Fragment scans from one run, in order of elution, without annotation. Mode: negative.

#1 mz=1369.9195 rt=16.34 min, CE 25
**above 30% of base peak** 152.9951 / 253.2185 / 255.2341 / 267.0177 / 389.2136 / 497.0963 / 868.7256 / 1369.9109
**10-30%** 94.9893

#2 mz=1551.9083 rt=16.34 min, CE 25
**above 30% of base peak** 95.7321 / 106.7627 / 132.2531 / 140.2480 / 156.3600 / 177.3677 / 187.1745 / 222.4483 / 227.3648 / 281.2552 / 344.9482 / 361.8028 / 418.9839 / 427.8138 / 436.9979 / 440.9659 / 486.9752 / 741.1833 / 1137.3455

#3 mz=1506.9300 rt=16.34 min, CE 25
**above 30% of base peak** 105.1509 / 128.7568 / 135.7978 / 138.7638 / 171.2506 / 214.8521 / 214.8717 / 246.1343 / 253.2180 / 281.2488 / 414.5117 / 777.7595

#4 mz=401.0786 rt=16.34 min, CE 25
**above 30% of base peak** 313.0997 / 331.1113 / 357.0892
**10-30%** 79.8793 / 228.1806 / 297.8978 / 344.9908

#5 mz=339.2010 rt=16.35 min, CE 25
**above 30% of base peak** 339.2006
**below 10%** 75.9059 / 76.9613 / 139.0915

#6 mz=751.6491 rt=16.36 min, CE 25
**above 30% of base peak** 77.2624 / 77.6415 / 99.8424 / 225.0668 / 301.9489 / 466.5225

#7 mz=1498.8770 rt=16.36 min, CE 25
**above 30% of base peak** 78.9580 / 142.0863 / 194.0768 / 207.8833 / 253.2207 / 280.0963 / 281.2504 / 301.8979 / 308.0238 / 340.0312 / 411.1986 / 640.4357 / 1050.3060 / 1468.6301

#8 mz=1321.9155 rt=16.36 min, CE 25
**above 30% of base peak** 152.9955 / 214.9724 / 227.2041 / 255.2335 / 301.9469 / 387.2392 / 890.1617

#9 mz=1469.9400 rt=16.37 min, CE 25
**above 30% of base peak** 236.8689 / 258.1675 / 267.3081 / 369.0139

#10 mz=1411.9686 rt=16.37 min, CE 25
**above 30% of base peak** 78.9582 / 152.9954 / 253.2179 / 267.2339 / 279.2342 / 281.2494 / 1411.9550
**10-30%** 389.2104 / 403.2261 / 415.2273 / 417.2426 / 683.4667 / 697.4829
**below 10%** 96.9687 / 196.7837 / 407.2207 / 421.2346 / 435.2531 / 657.4482 / 669.4569 / 671.4716 / 685.4894

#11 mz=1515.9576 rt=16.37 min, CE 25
**above 30% of base peak** 131.0900 / 152.9954 / 253.2187 / 279.2333 / 281.2492 / 395.6951 / 1170.6876 / 1447.9365
**10-30%** 75.8538 / 108.3369 / 146.7057 / 185.1071 / 215.1272 / 456.6728

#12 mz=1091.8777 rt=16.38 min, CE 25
**above 30% of base peak** 135.1386 / 583.1788 / 741.4689 / 843.9245 / 1031.8534

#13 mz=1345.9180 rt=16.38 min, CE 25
**above 30% of base peak** 82.9462 / 142.0807 / 164.8100 / 237.1331 / 253.2185 / 279.2974 / 386.2576 / 463.9986 / 634.9760

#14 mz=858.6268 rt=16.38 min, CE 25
**above 30% of base peak** 78.9629 / 114.9831 / 229.9765 / 233.7565 / 254.8526 / 709.9172 / 798.6575

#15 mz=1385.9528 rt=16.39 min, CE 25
**above 30% of base peak** 78.9582 / 152.9959 / 253.2181 / 267.2332 / 281.2481
**10-30%** 279.2336 / 389.2123 / 403.2268 / 407.2229 / 657.4520 / 671.4664 / 1385.9447
**below 10%** 177.9855 / 255.2320 / 1178.5667

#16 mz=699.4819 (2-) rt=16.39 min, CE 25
**above 30% of base peak** 253.2184 / 281.2498
**10-30%** 93.1848 / 97.9766 / 165.9218 / 215.1080 / 282.2541 / 624.0024

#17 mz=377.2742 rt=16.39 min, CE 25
**above 30% of base peak** 170.1119 / 188.9316 / 334.1271 / 340.9760 / 360.8091

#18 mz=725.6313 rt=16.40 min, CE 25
**above 30% of base peak** 107.4182 / 130.6624 / 569.3383

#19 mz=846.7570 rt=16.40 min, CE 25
**above 30% of base peak** 103.8743 / 281.2508 / 296.2862 / 367.0116 / 636.6229

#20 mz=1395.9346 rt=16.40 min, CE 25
**above 30% of base peak** 152.9957 / 253.2184 / 255.2330 / 281.2495 / 1395.9355
**10-30%** 78.9582 / 227.2021 / 389.2100 / 803.4273 / 829.4418
**below 10%** 106.9098 / 113.0317 / 167.9502 / 168.8040 / 217.8027 / 340.1263 / 391.2280 / 801.4161

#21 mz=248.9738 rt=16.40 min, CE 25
**above 30% of base peak** 248.9740
**below 10%** 112.9850

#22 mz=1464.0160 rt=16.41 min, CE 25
**above 30% of base peak** 78.9582 / 152.9954 / 253.2185 / 267.2344 / 279.2333 / 281.2484
**10-30%** 172.9437 / 305.2495 / 330.7510 / 403.2276 / 415.2294 / 441.2429 / 1395.8790 / 1407.2985

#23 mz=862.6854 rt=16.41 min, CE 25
**above 30% of base peak** 233.0836 / 248.1058 / 301.9007 / 847.6700 / 862.6862
**10-30%** 512.1416 / 581.8955

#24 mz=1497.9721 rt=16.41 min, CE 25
**above 30% of base peak** 152.9956 / 279.2343 / 281.2494 / 551.5120 / 580.8663 / 800.5983

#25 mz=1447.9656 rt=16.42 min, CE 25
**above 30% of base peak** 152.9955 / 253.2180 / 279.2337 / 281.2495 / 1447.9664
**10-30%** 78.9582 / 389.2113 / 415.2266 / 417.2419 / 829.4426 / 855.4604
**below 10%** 254.9455 / 301.9514 / 827.4302 / 857.4743

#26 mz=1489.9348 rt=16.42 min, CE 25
**above 30% of base peak** 152.9958 / 253.2181 / 281.2497 / 829.4431 / 1421.9479
**10-30%** 78.9582 / 215.9447 / 279.2326 / 389.2135 / 417.2442 / 1003.5880
**below 10%** 149.1063 / 170.0511 / 382.8020 / 386.2004 / 507.2635 / 675.3033

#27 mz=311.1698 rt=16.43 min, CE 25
**above 30% of base peak** 174.9561 / 311.1693
**10-30%** 223.0400
**below 10%** 241.0506 / 267.0309 / 290.7328 / 301.8976

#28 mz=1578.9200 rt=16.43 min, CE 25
**above 30% of base peak** 208.3581 / 301.9526 / 1065.5355 / 1410.6476 / 1417.2072

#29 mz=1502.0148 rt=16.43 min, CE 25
**above 30% of base peak** 78.9584 / 106.1245 / 146.0863 / 151.7131 / 152.9953 / 153.1518 / 181.2191 / 239.0787 / 279.2359 / 281.2495 / 324.4504 / 344.8390 / 737.7037 / 737.8741 / 1035.0377

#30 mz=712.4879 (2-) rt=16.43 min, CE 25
**above 30% of base peak** 253.2173 / 281.2490
**10-30%** 75.5026 / 87.2431 / 91.3896 / 99.1241 / 101.8800 / 103.7497 / 107.4920 / 124.6067 / 152.9951 / 279.2327 / 282.2539 / 425.8138 / 633.2193 / 725.2307

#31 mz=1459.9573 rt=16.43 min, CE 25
**above 30% of base peak** 97.7909 / 116.4346 / 116.7011 / 342.6040 / 489.9554

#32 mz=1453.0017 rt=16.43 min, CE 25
**above 30% of base peak** 78.9581 / 152.9954 / 279.2337 / 281.2495 / 415.2266
**10-30%** 280.2372 / 282.2527 / 416.2304 / 417.2412 / 433.2370 / 697.4843 / 698.4876 / 1453.0007
**below 10%** 96.9688 / 253.2176 / 418.2469 / 434.2430

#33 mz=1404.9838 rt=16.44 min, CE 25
**above 30% of base peak** 78.9584 / 152.9953 / 183.8940 / 199.1455 / 253.2182 / 254.2216 / 281.2493 / 282.2525 / 283.2560 / 390.2141 / 525.8968 / 675.4710 / 1299.0952 / 1404.9722

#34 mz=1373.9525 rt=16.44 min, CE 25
**above 30% of base peak** 78.9581 / 152.9955 / 253.2181 / 255.2338 / 281.2495 / 389.2115
**10-30%** 227.2020 / 363.1957 / 391.2270 / 407.2214 / 417.2431 / 645.4534 / 671.4688 / 673.4817 / 1373.9512
**below 10%** 96.9688 / 279.2348 / 381.2083 / 409.2354 / 435.2549 / 643.4349

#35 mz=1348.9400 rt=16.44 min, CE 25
**above 30% of base peak** 78.9581 / 152.9955 / 227.2029 / 253.2182 / 255.2331 / 281.2505 / 391.2255 / 1348.9432
**10-30%** 198.1383 / 254.2219 / 381.2046 / 389.2103 / 473.2336 / 615.1627 / 633.1416 / 645.4548 / 952.4763

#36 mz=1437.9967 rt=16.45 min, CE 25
**above 30% of base peak** 78.9582 / 152.9954 / 253.2186 / 267.2358 / 279.2347 / 281.2496
**10-30%** 84.8733 / 211.8492 / 267.2624 / 301.9484 / 389.2130 / 415.2246 / 417.2447 / 1277.4010 / 1384.2933

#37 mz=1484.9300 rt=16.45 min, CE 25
**above 30% of base peak** 87.0850 / 130.9373 / 301.9014 / 436.9935 / 580.0612 / 1112.8978
**10-30%** 87.9008 / 184.2079 / 765.0145

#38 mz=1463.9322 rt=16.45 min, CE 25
**above 30% of base peak** 78.9582 / 152.9956 / 253.2174 / 279.2337 / 281.2497 / 415.2272
**10-30%** 267.2343 / 305.2507 / 389.2103 / 403.2226 / 417.2442 / 1441.5000 / 1463.9379

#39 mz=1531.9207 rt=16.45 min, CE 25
**above 30% of base peak** 155.1445 / 164.0960 / 195.1976 / 241.1435 / 253.2169 / 281.2491 / 354.3615 / 493.1184 / 530.2502

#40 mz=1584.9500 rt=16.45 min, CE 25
**above 30% of base peak** 116.1979 / 241.8285 / 258.6754 / 281.2496 / 1448.9835

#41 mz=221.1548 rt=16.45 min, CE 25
**above 30% of base peak** 221.1548
**below 10%** 151.9547 / 177.0345

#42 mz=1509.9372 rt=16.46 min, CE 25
**above 30% of base peak** 253.2196 / 281.2487 / 288.9212 / 326.9369 / 344.9485 / 418.9835 / 436.9956 / 891.4166 / 917.4230 / 1509.9277
**10-30%** 82.1138 / 104.3983 / 126.0232 / 152.9953 / 156.1515 / 173.3965 / 182.5761 / 417.2977 / 487.1674 / 529.3750

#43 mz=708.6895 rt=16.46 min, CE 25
**above 30% of base peak** 166.9084 / 216.2334 / 416.0199 / 420.2166 / 708.6840

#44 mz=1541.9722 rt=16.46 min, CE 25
**above 30% of base peak** 139.6185 / 173.3326 / 255.7238 / 279.2347 / 281.2501 / 301.9023 / 337.0951 / 362.0277 / 855.4608 / 1068.1954 / 1473.9669
**10-30%** 119.2022 / 145.2180

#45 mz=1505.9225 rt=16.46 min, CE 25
**above 30% of base peak** 82.7870 / 96.8384 / 206.9044 / 215.5667 / 281.2496 / 369.5588 / 390.2014

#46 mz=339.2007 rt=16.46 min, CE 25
**above 30% of base peak** 339.2000
**below 10%** 90.0738 / 112.9442 / 129.8786 / 186.2212

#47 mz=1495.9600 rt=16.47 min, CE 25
**above 30% of base peak** 112.5742 / 126.5207 / 130.5678 / 165.6900 / 177.7290 / 237.7609 / 287.6438 / 551.3270 / 1416.1553

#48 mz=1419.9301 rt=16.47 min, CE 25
**above 30% of base peak** 121.9388 / 139.9333 / 217.7947 / 253.2207 / 304.9604 / 1286.1110

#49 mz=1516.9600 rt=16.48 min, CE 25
**above 30% of base peak** 152.9954 / 253.2165 / 279.2328 / 281.2485 / 282.2533 / 301.9486 / 1448.9677
**10-30%** 78.9580 / 161.5585 / 165.1271 / 181.3461 / 244.5723 / 248.5341 / 254.2210 / 270.7961 / 280.2374 / 713.7153 / 829.4527 / 830.4378 / 849.3793 / 856.4566 / 1005.7775

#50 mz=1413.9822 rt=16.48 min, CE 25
**above 30% of base peak** 78.9581 / 152.9955 / 253.2178 / 267.2336 / 281.2493
**10-30%** 279.2345 / 389.2121 / 403.2293 / 407.2223 / 417.2443 / 421.2362 / 671.4658 / 685.4821 / 1413.9811
**below 10%** 96.9690 / 115.0193 / 254.2211 / 269.2493 / 306.3203 / 415.2295 / 803.5342 / 1084.8773

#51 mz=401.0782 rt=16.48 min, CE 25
**above 30% of base peak** 313.0979 / 331.1097 / 357.0891
**10-30%** 99.0399 / 158.0072 / 169.1375 / 215.7543

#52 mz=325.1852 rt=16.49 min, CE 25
**above 30% of base peak** 325.1850
**below 10%** 76.0501 / 133.3308 / 154.3177 / 294.7545

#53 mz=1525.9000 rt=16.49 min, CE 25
**above 30% of base peak** 108.1084 / 127.8128 / 215.7125 / 224.2784 / 365.5964 / 554.7628 / 1222.8092

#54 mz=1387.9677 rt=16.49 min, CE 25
**above 30% of base peak** 78.9581 / 152.9955 / 253.2178 / 281.2496 / 389.2105
**10-30%** 241.2179 / 255.2340 / 267.2332 / 269.2491 / 407.2197 / 417.2444 / 659.4675 / 671.4699 / 1387.9728
**below 10%** 96.9689 / 227.2027 / 253.2469 / 377.2135 / 395.2212 / 403.2249 / 405.2422 / 685.4842

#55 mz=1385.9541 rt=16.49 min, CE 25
**above 30% of base peak** 78.9584 / 152.9957 / 253.2180 / 267.2353 / 281.2504 / 389.2120
**10-30%** 250.2544 / 435.9210 / 782.4200 / 923.9623 / 1164.0659

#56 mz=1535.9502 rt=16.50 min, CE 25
**above 30% of base peak** 92.0198 / 118.4569 / 167.8662 / 188.3172 / 243.3770 / 250.7163 / 326.9355 / 344.9490 / 362.9602 / 419.7428 / 436.9955 / 602.7513 / 830.8065 / 917.4303

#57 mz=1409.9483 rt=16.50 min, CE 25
**above 30% of base peak** 253.2180 / 266.0320 / 281.2478 / 460.5647 / 1013.8534 / 1409.9429

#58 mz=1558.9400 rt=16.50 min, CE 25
**above 30% of base peak** 84.4093 / 90.9671 / 105.2120 / 111.6426 / 166.7098 / 172.1801 / 174.3662 / 238.6092 / 253.2183 / 266.8644 / 279.2329 / 281.2479 / 301.9496 / 308.5035 / 1526.8253

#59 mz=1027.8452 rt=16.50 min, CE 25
**above 30% of base peak** 283.2660 / 683.5511 / 967.8300
**10-30%** 168.0421 / 211.2634 / 297.2804 / 326.0552 / 669.5370

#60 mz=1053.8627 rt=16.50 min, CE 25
**above 30% of base peak** 168.0425 / 281.2482 / 538.6655 / 993.8421
**10-30%** 893.5168

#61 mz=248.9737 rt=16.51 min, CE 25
**above 30% of base peak** 248.9739
**10-30%** 112.9849

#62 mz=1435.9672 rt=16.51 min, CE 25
**above 30% of base peak** 152.9951 / 253.2185 / 267.2333 / 281.2495 / 843.4563 / 1435.9728
**10-30%** 78.9581 / 389.2119 / 403.2259 / 417.2466 / 829.4377 / 954.3062 / 1070.3148 / 1188.8849
**below 10%** 91.8788 / 154.1558 / 455.3272

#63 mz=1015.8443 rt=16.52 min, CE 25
**above 30% of base peak** 283.2662 / 671.5525 / 955.8178
**10-30%** 78.9577 / 168.0428 / 188.1066 / 301.9562

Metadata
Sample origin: Homo sapiens
Mass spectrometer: ABI Sciex 6600 TripleTOF
Study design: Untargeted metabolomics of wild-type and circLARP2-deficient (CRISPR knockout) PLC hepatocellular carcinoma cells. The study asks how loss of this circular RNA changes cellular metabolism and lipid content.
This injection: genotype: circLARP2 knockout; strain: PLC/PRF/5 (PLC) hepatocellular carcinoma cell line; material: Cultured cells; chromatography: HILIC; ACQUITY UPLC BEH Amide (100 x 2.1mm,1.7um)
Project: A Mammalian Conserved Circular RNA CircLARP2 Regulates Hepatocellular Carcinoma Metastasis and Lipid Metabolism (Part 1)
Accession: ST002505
